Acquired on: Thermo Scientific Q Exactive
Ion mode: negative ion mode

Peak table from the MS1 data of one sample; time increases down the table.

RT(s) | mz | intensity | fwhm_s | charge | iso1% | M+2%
67 | 114.936 | 1.4e6 | 6 | - | - | -
74 | 114.936 | 1.6e6 | 10 | - | - | -
111 | 273.128 | 3.8e5 | 9 | - | - | -
112 | 298.943 | 2.8e5 | 13 | - | - | -
113 | 259.112 | 1.8e5 | 10 | 2 | 27 | -
113 | 100.946 | 9.2e5 | 11 | - | - | -
113 | 509.331 | 2.0e5 | 12 | 1 | 35 | -
113 | 498.931 | 2.0e5 | 12 | - | - | -
114 | 243.032 | 4.2e5 | 14 | 1 | 11 | -
114 | 217.977 | 2.0e5 | 12 | - | - | -
115 | 321.044 | 2.0e5 | 11 | - | - | -
115 | 240.914 | 1.4e6 | 15 | - | - | -
115 | 421.227 | 7.9e5 | 11 | 1 | 21 | -
115 | 465.305 | 3.0e5 | 10 | 1 | 27 | -
115 | 332.175 | 2.5e5 | 10 | 2 | 46 | -
115 | 321.211 | 2.4e5 | 10 | - | - | -
116 | 279.164 | 8.9e5 | 10 | 1 | 14 | -
116 | 309.175 | 6.0e5 | 10 | 1 | 15 | -
116 | 305.050 | 2.8e5 | 11 | 1 | 22 | -
116 | 239.998 | 2.0e5 | 14 | - | - | -
116 | 244.908 | 1.8e5 | 15 | - | - | -
116 | 293.180 | 8.3e5 | 11 | 1 | 15 | -
116 | 337.206 | 2.0e5 | 10 | 1 | 17 | -
117 | 242.911 | 9.6e5 | 15 | - | - | -
117 | 353.201 | 3.1e5 | 10 | - | - | -
118 | 172.991 | 1.2e6 | 13 | - | - | -
118 | 417.211 | 2.2e5 | 9 | 1 | 25 | -
118 | 475.289 | 1.7e5 | 11 | - | - | -
119 | 114.936 | 4.2e5 | 4 | - | - | -
119 | 239.086 | 1.9e5 | 8 | - | - | -
119 | 281.060 | 1.8e5 | 7 | 2 | 41 | -
119 | 249.150 | 8.1e5 | 9 | 1 | 16 | 9
119 | 489.278 | 5.8e5 | 14 | 1 | 36 | -
119 | 483.170 | 5.2e5 | 12 | - | - | -
119 | 250.145 | 4.1e5 | 13 | 1 | 18 | -
119 | 369.137 | 3.3e5 | 11 | 1 | 21 | -
119 | 235.098 | 3.2e5 | 10 | - | - | -
119 | 504.946 | 3.2e5 | 7 | - | - | -
119 | 263.166 | 2.7e5 | 10 | 1 | 19 | -
119 | 535.284 | 2.4e5 | 10 | - | - | -
119 | 182.010 | 2.2e5 | 12 | - | - | -
119 | 459.231 | 1.9e5 | 11 | 1 | 29 | -
119 | 387.185 | 1.7e5 | 9 | 1 | 22 | -
119 | 323.170 | 1.7e5 | 10 | - | - | -
120 | 316.117 | 2.7e5 | 10 | - | - | -
120 | 506.942 | 2.3e5 | 7 | - | - | -
120 | 384.135 | 1.7e5 | 12 | - | - | -
120 | 471.168 | 1.9e5 | 12 | - | - | -
120 | 865.503 | 1.5e6 | 9 | 1 | 59 | 23
120 | 315.137 | 1.9e5 | 11 | - | - | -
120 | 316.135 | 1.8e5 | 5 | - | - | -
121 | 253.966 | 7.7e5 | 8 | 2 | 20 | -
121 | 385.132 | 6.7e5 | 12 | - | - | -
121 | 841.503 | 2.8e5 | 9 | 1 | 58 | -
121 | 283.111 | 1.9e5 | 8 | - | - | -
121 | 210.041 | 1.7e5 | 13 | - | - | -
121 | 307.159 | 3.3e5 | 9 | 1 | 16 | 36
121 | 228.913 | 3.0e5 | 11 | - | - | -
121 | 230.013 | 2.7e5 | 10 | - | - | -
121 | 229.959 | 1.7e5 | 12 | - | - | -
121 | 261.150 | 1.9e5 | 11 | - | - | -
122 | 308.120 | 2.8e5 | 8 | - | - | -
122 | 321.175 | 1.2e6 | 9 | 1 | 16 | -
122 | 296.120 | 1.7e5 | 7 | 2 | 44 | -
123 | 106.041 | 3.0e5 | 3 | - | - | -
123 | 314.976 | 2.5e5 | 16 | - | - | -
124 | 299.078 | 1.3e6 | 20 | 1 | 14 | -
124 | 221.119 | 1.9e5 | 9 | - | - | -
124 | 223.134 | 7.9e5 | 10 | 1 | 15 | -
124 | 221.046 | 4.0e5 | 13 | - | - | -
124 | 315.073 | 3.0e5 | 16 | - | - | -
124 | 277.185 | 2.9e5 | 8 | 1 | 22 | -
124 | 359.116 | 2.0e5 | 14 | - | - | -
124 | 193.087 | 5.5e5 | 11 | - | - | -
124 | 269.213 | 2.8e5 | 9 | - | - | -
124 | 398.336 | 2.5e5 | 12 | - | - | -
125 | 299.095 | 6.6e5 | 11 | 1 | 14 | -
125 | 291.615 | 5.4e5 | 5 | 2 | 38 | -
125 | 235.062 | 2.2e5 | 14 | - | - | -
125 | 453.396 | 2.0e5 | 9 | 1 | 37 | -
125 | 298.099 | 1.8e5 | 10 | - | - | -
125 | 293.631 | 9.9e5 | 5 | 2 | 31 | -
125 | 195.030 | 4.5e5 | 11 | - | - | -
125 | 106.041 | 2.7e5 | 2 | - | - | -
126 | 286.623 | 1.6e6 | 5 | 2 | 30 | -
126 | 292.623 | 1.5e6 | 5 | 2 | 31 | -
126 | 432.222 | 7.8e5 | 7 | 1 | 27 | -
126 | 285.615 | 7.4e5 | 5 | 2 | 36 | -
126 | 551.269 | 3.1e5 | 9 | 1 | 34 | -
126 | 169.014 | 4.6e5 | 9 | - | - | -
126 | 268.998 | 2.6e5 | 14 | - | - | -
126 | 207.030 | 1.8e5 | 11 | - | - | -
127 | 281.124 | 2.1e5 | 6 | - | - | -
127 | 280.613 | 2.1e5 | 6 | 2 | 37 | -
127 | 305.125 | 1.8e5 | 6 | - | - | -
127 | 553.285 | 2.4e5 | 9 | - | - | -
127 | 284.086 | 2.1e5 | 10 | - | - | -
127 | 193.051 | 1.3e6 | 8 | 1 | 11 | -
128 | 278.607 | 8.5e5 | 6 | 2 | 29 | -
128 | 313.275 | 2.6e5 | 10 | - | - | -
128 | 280.623 | 5.9e5 | 6 | - | - | -
128 | 207.066 | 3.7e5 | 10 | - | - | -
128 | 497.168 | 8.5e5 | 6 | 1 | 30 | 12
128 | 255.088 | 7.2e5 | 7 | 2 | 26 | -
128 | 411.349 | 4.8e5 | 8 | - | - | -
128 | 273.079 | 2.0e5 | 8 | - | - | -
129 | 179.035 | 1.2e6 | 7 | 1 | 15 | -
129 | 249.078 | 6.2e5 | 5 | 2 | 25 | -
129 | 361.151 | 2.3e5 | 11 | - | - | -
129 | 300.620 | 2.6e5 | 9 | - | - | -
129 | 241.574 | 2.7e5 | 5 | - | - | -
129 | 121.066 | 2.6e5 | 8 | - | - | -
129 | 199.098 | 1.8e5 | 6 | - | - | -
130 | 257.213 | 5.8e5 | 8 | - | - | -
130 | 234.065 | 2.5e5 | 5 | - | - | -
130 | 207.012 | 1.8e5 | 6 | - | - | -
131 | 817.503 | 5.8e5 | 6 | - | - | -
131 | 172.025 | 3.1e5 | 6 | - | - | -
131 | 285.244 | 2.6e5 | 6 | - | - | -
131 | 369.301 | 1.3e6 | 7 | 1 | 27 | -
131 | 819.516 | 2.1e5 | 5 | - | - | -
131 | 429.322 | 1.8e5 | 5 | - | - | -
131 | 247.073 | 1.8e5 | 4 | - | - | -
132 | 239.129 | 1.0e6 | 10 | 1 | 16 | -
132 | 465.431 | 5.6e5 | 5 | - | - | -
132 | 339.182 | 3.7e5 | 9 | - | - | -
132 | 309.135 | 2.4e5 | 5 | - | - | -
132 | 450.302 | 2.0e5 | 4 | - | - | -
132 | 169.051 | 1.8e5 | 5 | - | - | -
132 | 137.024 | 7.6e5 | 5 | - | - | -
132 | 285.062 | 5.1e5 | 11 | - | - | -
132 | 428.318 | 2.9e5 | 4 | - | - | -
132 | 430.333 | 1.5e6 | 5 | 1 | 34 | -
132 | 271.228 | 9.3e5 | 7 | - | - | -
132 | 327.428 | 6.7e5 | 2 | - | - | -
132 | 793.503 | 5.7e5 | 6 | 1 | 57 | -
132 | 414.305 | 3.0e5 | 4 | - | - | -
132 | 440.319 | 2.9e5 | 5 | - | - | -
132 | 818.506 | 2.7e5 | 5 | - | - | -
133 | 416.317 | 6.1e5 | 4 | - | - | -
133 | 426.303 | 3.4e5 | 5 | - | - | -
133 | 551.468 | 3.2e5 | 6 | - | - | -
133 | 291.161 | 2.3e5 | 4 | - | - | -
133 | 511.437 | 2.2e5 | 3 | - | - | -
133 | 455.266 | 1.9e5 | 5 | - | - | -
133 | 497.385 | 1.7e5 | 7 | - | - | -
133 | 795.518 | 4.7e5 | 5 | 1 | 57 | -
133 | 402.302 | 6.7e5 | 5 | - | - | -
133 | 181.087 | 6.5e5 | 6 | - | - | -
133 | 473.165 | 4.6e5 | 6 | - | - | -
133 | 493.426 | 3.1e5 | 5 | - | - | -
133 | 342.237 | 2.9e5 | 6 | - | - | -
133 | 387.275 | 2.8e5 | 5 | - | - | -
133 | 409.369 | 2.8e5 | 3 | - | - | -
133 | 393.374 | 2.3e5 | 5 | - | - | -
133 | 466.435 | 2.2e5 | 5 | - | - | -
134 | 295.610 | 1.5e6 | 7 | - | - | -
134 | 357.280 | 1.4e6 | 5 | 1 | 34 | -
134 | 395.353 | 1.2e6 | 5 | - | - | -
134 | 277.145 | 1.2e6 | 6 | - | - | -
134 | 359.296 | 1.0e6 | 4 | 1 | 33 | -
134 | 451.380 | 6.9e5 | 6 | 1 | 39 | -
134 | 327.010 | 5.2e5 | 3 | - | - | -
134 | 515.305 | 5.0e5 | 10 | - | - | -
134 | 325.217 | 4.9e5 | 5 | - | - | -
134 | 347.135 | 4.7e5 | 5 | - | - | -
134 | 465.395 | 3.9e5 | 6 | - | - | -
134 | 437.400 | 3.8e5 | 5 | - | - | -
134 | 455.339 | 3.6e5 | 6 | - | - | -
134 | 797.534 | 3.4e5 | 6 | - | - | -
134 | 283.119 | 3.4e5 | 3 | - | - | -
134 | 510.425 | 3.3e5 | 6 | - | - | -
134 | 325.094 | 3.1e5 | 7 | - | - | -
134 | 211.061 | 3.0e5 | 4 | - | - | -
134 | 409.237 | 2.6e5 | 3 | - | - | -
134 | 581.443 | 1.9e5 | 2 | - | - | -
134 | 373.151 | 1.9e5 | 4 | - | - | -
134 | 499.328 | 1.8e5 | 4 | - | - | -
134 | 471.296 | 1.7e5 | 4 | - | - | -
134 | 325.312 | 8.6e5 | 5 | 1 | 27 | -
134 | 382.332 | 8.0e5 | 3 | 1 | 28 | -
134 | 394.333 | 6.0e5 | 5 | - | - | -
134 | 327.005 | 5.5e5 | 3 | - | - | -
134 | 479.411 | 5.3e5 | 5 | - | - | -
134 | 493.390 | 5.3e5 | 5 | 1 | 43 | -
134 | 233.155 | 3.9e5 | 7 | - | - | -
134 | 357.302 | 2.7e5 | 6 | - | - | -
134 | 285.135 | 2.5e5 | 10 | - | - | -
134 | 449.364 | 2.5e5 | 5 | - | - | -
134 | 746.506 | 2.5e5 | 4 | - | - | -
134 | 225.077 | 2.3e5 | 4 | - | - | -
134 | 499.365 | 2.0e5 | 5 | - | - | -
134 | 295.192 | 1.9e5 | 2 | - | - | -
134 | 215.165 | 1.5e6 | 5 | - | - | -
134 | 351.327 | 6.6e5 | 4 | - | - | -
134 | 327.460 | 5.9e5 | 3 | - | - | -
134 | 359.135 | 2.9e5 | 5 | - | - | -
134 | 371.316 | 2.7e5 | 4 | - | - | -
134 | 511.365 | 2.6e5 | 5 | - | - | -
134 | 93.035 | 2.4e5 | 5 | - | - | -
134 | 311.078 | 2.1e5 | 7 | - | - | -
134 | 411.167 | 1.9e5 | 7 | - | - | -
134 | 413.146 | 1.8e5 | 6 | - | - | -
134 | 393.321 | 1.8e5 | 2 | - | - | -
134 | 465.323 | 1.7e5 | 2 | - | - | -
134 | 509.421 | 8.1e5 | 5 | - | - | -
134 | 423.221 | 6.7e5 | 4 | - | - | -
134 | 223.098 | 6.2e5 | 5 | - | - | -
134 | 296.112 | 5.5e5 | 4 | - | - | -
134 | 379.322 | 2.7e5 | 2 | - | - | -
134 | 773.528 | 2.5e5 | 3 | - | - | -
134 | 415.271 | 2.5e5 | 3 | - | - | -
134 | 425.365 | 2.3e5 | 4 | - | - | -
134 | 301.166 | 2.2e5 | 4 | - | - | -
134 | 567.427 | 2.1e5 | 2 | - | - | -
134 | 201.113 | 2.0e5 | 4 | - | - | -
134 | 415.198 | 1.9e5 | 3 | - | - | -
134 | 197.082 | 1.8e5 | 5 | - | - | -
135 | 368.317 | 1.3e6 | 5 | - | - | -
135 | 423.349 | 1.1e6 | 5 | 1 | 24 | -
135 | 335.296 | 8.6e5 | 5 | - | - | -
135 | 146.908 | 5.7e5 | 25 | - | - | -
135 | 743.487 | 5.5e5 | 5 | 1 | 39 | -
135 | 783.482 | 3.3e5 | 4 | - | - | -
135 | 307.119 | 3.1e5 | 6 | - | - | -
135 | 399.203 | 3.0e5 | 5 | - | - | -
135 | 421.333 | 2.7e5 | 4 | - | - | -
135 | 287.078 | 2.7e5 | 7 | - | - | -
135 | 479.374 | 2.6e5 | 5 | - | - | -
135 | 373.223 | 2.4e5 | 4 | - | - | -
135 | 333.280 | 1.4e6 | 5 | 1 | 25 | -
135 | 283.411 | 1.3e6 | 1 | - | - | -
135 | 169.087 | 1.2e6 | 5 | - | - | -
135 | 363.210 | 5.4e5 | 6 | - | - | -
135 | 268.091 | 4.9e5 | 2 | - | - | -
135 | 469.342 | 3.6e5 | 3 | - | - | -
135 | 353.161 | 3.1e5 | 4 | - | - | -
135 | 511.328 | 2.7e5 | 6 | - | - | -
135 | 565.448 | 2.4e5 | 4 | - | - | -
135 | 401.291 | 2.3e5 | 3 | - | - | -
135 | 384.284 | 2.3e5 | 7 | - | - | -
135 | 411.203 | 2.2e5 | 5 | - | - | -
135 | 253.145 | 2.1e5 | 6 | - | - | -
135 | 284.117 | 1.1e6 | 2 | - | - | -
135 | 303.439 | 7.4e5 | 2 | - | - | -
135 | 633.489 | 7.4e5 | 3 | - | - | -
135 | 392.317 | 7.3e5 | 5 | - | - | -
135 | 263.130 | 5.0e5 | 4 | - | - | -
135 | 257.176 | 4.5e5 | 4 | - | - | -
135 | 551.432 | 4.5e5 | 4 | - | - | -
135 | 481.426 | 3.7e5 | 4 | - | - | -
135 | 495.406 | 3.6e5 | 6 | - | - | -
135 | 361.312 | 3.4e5 | 3 | - | - | -
135 | 523.364 | 3.3e5 | 4 | - | - | -
135 | 344.244 | 3.0e5 | 2 | - | - | -
135 | 457.318 | 2.9e5 | 6 | - | - | -
135 | 354.301 | 2.9e5 | 2 | - | - | -
135 | 298.139 | 2.8e5 | 1 | - | - | -
136 | 283.452 | 1.4e6 | 2 | - | - | -
136 | 229.181 | 1.2e6 | 9 | - | - | -
136 | 437.364 | 1.2e6 | 5 | - | - | -
136 | 465.359 | 7.4e5 | 3 | - | - | -
136 | 243.197 | 7.3e5 | 4 | - | - | -
136 | 615.536 | 6.1e5 | 2 | - | - | -
136 | 610.493 | 4.8e5 | 3 | - | - | -
136 | 459.345 | 4.0e5 | 6 | - | - | -
136 | 507.406 | 3.6e5 | 5 | - | - | -
136 | 336.299 | 3.4e5 | 3 | - | - | -
136 | 390.250 | 3.2e5 | 2 | - | - | -
136 | 497.421 | 3.1e5 | 5 | - | - | -
136 | 469.318 | 2.9e5 | 6 | - | - | -
136 | 451.343 | 1.1e6 | 7 | - | - | -
136 | 581.552 | 6.4e5 | 2 | - | - | -
136 | 369.119 | 5.2e5 | 3 | - | - | -
136 | 306.243 | 4.4e5 | 4 | - | - | -
136 | 785.498 | 4.4e5 | 4 | - | - | -
136 | 649.614 | 4.4e5 | 2 | - | - | -
136 | 187.061 | 4.3e5 | 6 | - | - | -
136 | 400.279 | 4.3e5 | 5 | - | - | -
136 | 241.145 | 3.6e5 | 5 | - | - | -
136 | 654.302 | 3.5e5 | 4 | - | - | -
136 | 191.071 | 2.0e5 | 2 | - | - | -
136 | 613.521 | 1.3e6 | 3 | 1 | 44 | -
136 | 399.221 | 9.1e5 | 4 | - | - | -
136 | 303.028 | 9.0e5 | 4 | - | - | -
136 | 323.296 | 5.8e5 | 3 | - | - | -
136 | 590.523 | 4.8e5 | 4 | - | - | -
136 | 634.492 | 4.3e5 | 2 | - | - | -
136 | 407.317 | 4.1e5 | 5 | - | - | -
136 | 427.234 | 4.1e5 | 5 | - | - | -
136 | 594.555 | 3.7e5 | 2 | - | - | -
137 | 246.008 | 1.4e6 | 8 | - | - | -
137 | 591.536 | 9.9e5 | 3 | 1 | 36 | -
137 | 609.490 | 8.6e5 | 3 | - | - | -
137 | 481.390 | 7.5e5 | 5 | - | - | -
137 | 303.434 | 7.4e5 | 4 | - | - | -
137 | 367.322 | 7.3e5 | 5 | - | - | -
137 | 745.502 | 5.9e5 | 6 | - | - | -
137 | 539.395 | 5.6e5 | 3 | - | - | -
137 | 315.233 | 4.9e5 | 4 | - | - | -
137 | 469.281 | 4.8e5 | 3 | - | - | -
137 | 315.074 | 4.6e5 | 2 | - | - | -
137 | 73.250 | 4.1e5 | 3 | - | - | -
137 | 495.369 | 4.1e5 | 5 | - | - | -
137 | 385.236 | 3.3e5 | 3 | - | - | -
137 | 121.031 | 3.1e5 | 10 | - | - | -
137 | 169.014 | 2.4e5 | 2 | - | - | -
137 | 156.996 | 1.6e6 | 3 | - | - | -
137 | 319.242 | 1.2e6 | 5 | - | - | -
137 | 469.390 | 7.5e5 | 4 | - | - | -
137 | 288.609 | 7.0e5 | 3 | - | - | -
137 | 295.119 | 4.0e5 | 2 | - | - | -
137 | 583.474 | 1.3e6 | 3 | 1 | 42 | -
137 | 257.067 | 1.0e6 | 17 | - | - | -
137 | 194.906 | 9.2e5 | 3 | - | - | -
137 | 225.113 | 9.2e5 | 5 | - | - | -
137 | 82.954 | 8.8e5 | 4 | - | - | -
137 | 656.425 | 8.7e5 | 8 | - | - | -
137 | 126.905 | 8.4e5 | 5 | - | - | -
137 | 509.385 | 7.8e5 | 9 | - | - | -
137 | 273.062 | 7.7e5 | 4 | - | - | -
137 | 593.551 | 7.4e5 | 3 | - | - | -
137 | 284.455 | 7.1e5 | 2 | - | - | -
137 | 304.067 | 6.3e5 | 1 | - | - | -
137 | 355.103 | 5.5e5 | 4 | - | - | -
137 | 421.299 | 4.9e5 | 3 | - | - | -
137 | 397.187 | 2.7e5 | 5 | - | - | -
137 | 329.089 | 2.6e5 | 2 | - | - | -
137 | 455.192 | 2.3e5 | 2 | - | - | -
137 | 452.347 | 2.3e5 | 4 | - | - | -
137 | 293.248 | 8.3e5 | 4 | - | - | -
137 | 446.328 | 6.3e5 | 3 | - | - | -
137 | 453.359 | 6.2e5 | 2 | - | - | -
137 | 455.375 | 6.1e5 | 2 | - | - | -
137 | 429.177 | 5.3e5 | 4 | - | - | -
137 | 383.354 | 5.3e5 | 3 | - | - | -
137 | 511.400 | 5.3e5 | 5 | - | - | -
137 | 70.943 | 2.4e5 | 3 | - | - | -
137 | 499.291 | 1.9e5 | 2 | - | - | -
138 | 327.109 | 1.5e6 | 6 | - | - | -
138 | 286.604 | 1.4e6 | 5 | - | - | -
138 | 403.197 | 1.4e6 | 6 | - | - | -
138 | 231.051 | 1.2e6 | 6 | - | - | -
138 | 589.519 | 1.2e6 | 5 | - | - | -
138 | 282.897 | 7.5e5 | 7 | - | - | -
138 | 396.320 | 6.4e5 | 2 | - | - | -
138 | 296.268 | 6.4e5 | 5 | - | - | -
138 | 323.114 | 6.0e5 | 11 | - | - | -
138 | 317.250 | 5.6e5 | 6 | - | - | -
138 | 208.976 | 5.4e5 | 3 | - | - | -
138 | 525.380 | 5.3e5 | 3 | - | - | -
138 | 348.178 | 5.2e5 | 2 | - | - | -
138 | 187.098 | 5.1e5 | 10 | - | - | -
138 | 383.190 | 5.1e5 | 2 | - | - | -
138 | 425.218 | 4.8e5 | 2 | - | - | -
138 | 112.972 | 4.7e5 | 2 | - | - | -
138 | 397.151 | 4.5e5 | 6 | - | - | -
138 | 211.028 | 2.8e5 | 2 | - | - | -
138 | 96.960 | 2.7e5 | 3 | - | - | -
138 | 561.490 | 1.6e6 | 3 | 1 | 43 | -
138 | 439.343 | 1.4e6 | 5 | - | - | -
138 | 253.108 | 1.2e6 | 5 | - | - | -
138 | 413.328 | 1.1e6 | 5 | - | - | -
138 | 553.521 | 1.0e6 | 3 | - | - | -
138 | 283.633 | 8.4e5 | 4 | - | - | -
138 | 331.104 | 5.5e5 | 5 | - | - | -
138 | 295.082 | 5.5e5 | 2 | - | - | -
138 | 114.936 | 5.1e5 | 21 | - | - | -
138 | 213.150 | 4.2e5 | 2 | - | - | -
138 | 288.611 | 3.8e5 | 2 | - | - | -
138 | 283.630 | 8.3e5 | 5 | - | - | -
138 | 286.210 | 7.9e5 | 6 | - | - | -
138 | 345.228 | 5.5e5 | 2 | - | - | -
138 | 427.161 | 3.9e5 | 6 | - | - | -
139 | 453.286 | 7.3e5 | 17 | - | - | -
139 | 377.236 | 6.9e5 | 6 | - | - | -
139 | 369.119 | 4.8e5 | 5 | - | - | -
139 | 480.280 | 3.1e5 | 3 | - | - | -
139 | 271.083 | 1.6e6 | 27 | - | - | -
139 | 365.269 | 1.4e6 | 7 | - | - | -
139 | 309.171 | 1.3e6 | 7 | - | - | -
139 | 303.063 | 1.1e6 | 3 | - | - | -
139 | 437.328 | 8.6e5 | 5 | - | - | -
139 | 453.322 | 6.8e5 | 12 | - | - | -
139 | 209.118 | 6.0e5 | 1 | - | - | -
139 | 345.119 | 5.5e5 | 10 | - | - | -
139 | 409.260 | 4.7e5 | 12 | - | - | -
139 | 415.161 | 4.3e5 | 4 | - | - | -
139 | 411.312 | 1.1e6 | 9 | - | - | -
139 | 345.282 | 1.0e6 | 7 | - | - | -
139 | 134.895 | 6.8e5 | 9 | - | - | -
139 | 199.025 | 6.4e5 | 5 | - | - | -
139 | 243.051 | 5.4e5 | 5 | - | - | -
139 | 287.078 | 5.3e5 | 5 | - | - | -
139 | 268.237 | 5.3e5 | 3 | - | - | -
139 | 275.046 | 4.1e5 | 4 | - | - | -
140 | 317.160 | 1.2e6 | 6 | - | - | -
140 | 481.353 | 8.9e5 | 5 | - | - | -
140 | 348.203 | 8.3e5 | 3 | - | - | -
140 | 389.159 | 6.6e5 | 9 | - | - | -
